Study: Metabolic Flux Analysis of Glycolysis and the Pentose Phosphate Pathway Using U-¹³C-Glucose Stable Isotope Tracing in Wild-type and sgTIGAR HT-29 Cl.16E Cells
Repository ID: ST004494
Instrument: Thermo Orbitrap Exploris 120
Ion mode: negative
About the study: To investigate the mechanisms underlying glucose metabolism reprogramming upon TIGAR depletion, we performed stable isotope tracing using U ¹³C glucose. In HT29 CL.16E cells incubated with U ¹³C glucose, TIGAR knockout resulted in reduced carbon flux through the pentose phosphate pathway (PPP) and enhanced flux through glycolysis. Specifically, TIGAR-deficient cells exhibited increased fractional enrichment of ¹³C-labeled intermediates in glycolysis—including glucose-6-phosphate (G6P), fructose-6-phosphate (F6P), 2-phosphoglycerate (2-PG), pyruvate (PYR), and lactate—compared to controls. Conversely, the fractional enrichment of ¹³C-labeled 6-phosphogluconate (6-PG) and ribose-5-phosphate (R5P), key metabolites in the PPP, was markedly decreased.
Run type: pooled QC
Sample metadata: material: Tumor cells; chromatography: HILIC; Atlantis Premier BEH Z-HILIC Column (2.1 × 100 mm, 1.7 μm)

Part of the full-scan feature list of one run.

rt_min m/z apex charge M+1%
6.66 903.5663 1.5e5 2 164
6.66 291.0292 1.5e5 - -
6.66 822.5005 1.4e5 - -
6.66 268.5073 1.2e5 - -
6.67 166.9750 7.0e5 - -
6.67 89.0244 4.4e5 - -
6.67 662.0834 1.7e5 - -
6.67 296.9991 1.5e5 - -
6.67 178.8843 1.5e5 - -
6.67 244.9523 3.1e5 - -
6.67 897.0862 2.7e5 2 55
6.67 602.0026 1.6e5 2 42
6.67 266.9003 1.6e5 - -
6.67 672.0799 1.4e5 - -
6.68 677.0905 5.3e5 1 23
6.68 196.8948 2.1e5 - -
6.68 505.9883 1.6e5 - -
6.68 318.0944 1.3e5 - -
6.68 602.9079 1.3e5 - -
6.69 504.9427 6.5e5 - -
6.69 189.0405 3.7e5 - -
6.69 591.0108 3.1e5 2 40
6.69 580.5199 1.8e5 2 95
6.69 527.9124 1.5e5 - -
6.69 119.0236 1.3e5 - -
6.70 84.9906 3.8e5 - -
6.70 587.9360 1.9e5 1 59
6.70 171.0299 1.8e5 - -
6.70 624.8893 1.7e5 1 31
6.70 464.0002 1.2e5 - -
6.70 608.9154 4.2e5 1 26
6.70 515.9245 1.6e5 1 46
6.71 587.9787 1.3e5 - -
6.72 386.0949 1.8e5 - -
6.72 630.8974 1.4e5 1 29
6.73 773.1971 2.3e5 1 30
6.75 115.0037 4.8e5 - -
6.75 134.8946 3.8e5 - -
6.75 88.0403 3.7e5 - -
6.76 563.9611 2.6e5 - -
6.76 574.9519 1.5e5 - -
6.76 136.8916 1.3e5 - -
6.77 312.9495 5.1e5 - -
6.77 112.0516 4.9e5 - -
6.77 89.0244 3.8e5 - -
6.77 552.9699 2.7e5 2 47
6.77 236.9875 2.0e5 - -
6.77 644.9727 7.6e5 1 19
6.77 293.9970 3.9e5 - -
6.77 337.0403 3.3e5 - -
6.77 372.9706 2.6e5 - -
6.77 300.0014 2.5e5 2 24
6.77 541.9788 2.3e5 2 43
6.77 319.0660 1.5e5 2 47
6.77 698.9855 1.5e5 - -
6.77 864.9692 1.5e5 - -
6.77 853.9779 1.3e5 2 66
6.77 191.0311 1.3e5 - -
6.77 288.9497 1.3e5 - -
6.78 611.9986 7.0e5 1 18
6.78 323.0286 4.0e5 1 14
6.78 638.9646 4.0e5 1 22
6.78 639.1393 3.7e5 1 29
6.78 113.0244 2.9e5 - -
6.78 616.9824 2.8e5 1 20
6.78 612.4996 2.4e5 2 52
6.78 720.9680 2.3e5 1 24
6.78 633.9801 2.2e5 2 45
6.78 913.0058 2.2e5 1 32
6.78 704.9859 2.1e5 1 30
6.78 623.4911 1.9e5 - -
6.78 923.9977 1.8e5 2 74
6.78 175.0248 1.8e5 - -
6.78 295.9948 1.2e5 - -
6.79 93.0206 7.4e5 - -
6.79 112.0516 4.9e5 - -
6.79 726.9757 3.2e5 - -
6.79 742.9506 2.5e5 1 23
6.79 135.0424 1.9e5 - -
6.79 630.9771 1.7e5 - -
6.79 160.0377 1.6e5 - -
6.79 619.9854 1.4e5 2 46
6.79 146.0347 1.4e5 - -
6.79 144.0315 1.3e5 - -
6.79 80.0016 1.2e5 - -
6.79 205.0354 1.2e5 - -
6.79 116.9285 1.2e6 - -
6.79 84.9906 3.2e5 - -
6.79 96.0203 2.2e5 - -
6.79 145.0268 2.1e5 - -
6.79 71.0138 1.6e5 - -
6.79 660.9465 1.6e5 - -
6.79 808.9789 1.2e5 - -
6.80 272.8832 3.8e5 - -
6.80 192.9113 1.6e5 - -
6.80 117.9287 1.5e5 - -
6.80 582.1178 1.4e5 1 27
6.81 195.9058 4.8e5 - -
6.81 176.8952 1.6e5 - -
6.81 196.9035 1.4e5 - -
6.86 447.0347 1.9e5 - -
6.86 116.9725 1.6e5 - -
6.88 88.0404 3.0e5 - -
6.88 283.0285 2.7e5 1 18
6.88 116.9285 9.8e5 - -
6.88 365.0316 1.7e5 - -
6.88 282.9577 1.6e5 - -
6.89 143.9914 4.9e5 - -
6.94 538.9087 1.4e5 - -
6.95 516.9278 3.9e5 1 29
6.95 598.9302 2.7e5 1 25
6.96 78.9590 5.4e5 - -
6.96 246.9695 5.2e5 2 21
6.96 414.9799 3.8e5 1 23
6.96 393.0106 3.1e5 1 12
6.96 494.9445 1.2e6 1 24
6.97 576.9498 3.2e5 - -
6.97 620.9123 1.6e5 1 25
6.97 388.9446 1.5e5 - -
7.07 93.0206 1.7e5 - -
7.08 111.0088 1.6e5 - -
7.08 258.0819 6.9e5 - -
7.09 154.9474 3.6e5 - -
7.09 369.1979 3.5e5 1 13
7.10 255.1075 1.1e6 1 9
7.10 337.1105 2.0e5 - -
7.10 231.0630 1.9e5 - -
7.11 156.0779 1.5e5 - -
7.12 501.1171 1.6e5 1 18
7.12 419.1139 1.9e5 1 17
7.26 116.9286 8.9e5 - -
7.26 119.9470 1.4e5 - -
7.27 93.0206 1.6e5 - -
7.28 387.0261 1.9e5 - -
7.29 130.0874 1.3e5 - -
7.32 88.0404 2.5e5 - -
7.32 116.9725 2.2e5 - -
7.36 143.9915 7.1e5 1 3
7.36 574.9937 1.2e5 - -
7.40 145.0982 4.6e5 - -
7.40 242.8730 1.4e5 - -
7.41 93.0206 1.7e5 - -
7.42 240.8708 3.0e5 - -
7.42 237.8711 2.0e5 - -
7.42 162.8934 1.5e5 - -
7.42 239.8713 1.3e5 - -
7.43 116.9285 8.2e5 - -
7.44 238.8700 2.0e5 - -
7.44 234.8722 1.7e5 - -
7.46 131.0825 1.9e5 - -
7.49 130.0874 1.4e5 - -
7.50 93.0206 1.9e5 - -
7.53 313.1857 4.1e5 - -
7.53 287.1099 1.5e5 1 20
7.53 431.0999 1.2e5 - -
7.54 473.1106 1.8e5 - -
7.55 227.1013 9.9e5 - -
7.55 120.0316 3.4e5 - -
7.55 391.1074 1.6e5 - -
7.56 230.0758 1.1e6 - -
7.56 203.0568 2.0e5 - -
7.56 119.9470 1.4e5 - -
7.57 131.0826 3.6e5 - -
7.59 93.0206 1.8e5 - -
7.64 120.0316 3.4e5 - -
7.68 88.0404 2.4e5 - -
7.73 116.9725 1.8e5 - -
7.78 89.0244 2.4e5 - -
7.80 116.9725 2.2e5 - -
7.80 131.0826 1.4e5 - -
7.84 120.0316 3.4e5 - -
7.86 116.9286 7.7e5 - -
7.88 134.0472 2.1e5 - -
7.89 305.0231 2.9e5 - -
7.90 116.9725 2.3e5 - -
7.92 223.0201 2.3e5 - -
7.96 119.9470 1.8e5 - -
7.98 481.9773 1.4e5 1 14
8.00 116.9286 7.8e5 - -
8.01 93.0206 1.8e5 - -
8.04 492.9905 1.6e5 - -
8.06 116.9725 2.2e5 - -
8.06 73.0295 1.8e5 - -
8.06 574.9936 1.4e5 - -
8.09 119.9470 2.1e5 - -
8.09 93.0206 1.7e5 - -
8.11 263.0125 1.3e5 - -
8.13 120.0316 3.4e5 - -
8.13 119.9470 2.4e5 - -
8.14 143.9915 7.5e5 - -
8.15 427.0185 1.2e5 - -
8.16 345.0155 1.9e5 - -
8.20 410.9873 3.3e5 1 12
8.22 93.0206 1.9e5 - -
8.24 73.0295 1.9e5 - -
8.24 112.0517 4.1e5 - -
8.24 328.9843 3.1e5 - -
8.25 112.9856 1.9e5 - -
8.28 88.0404 1.9e5 - -
8.29 119.9470 2.4e5 - -
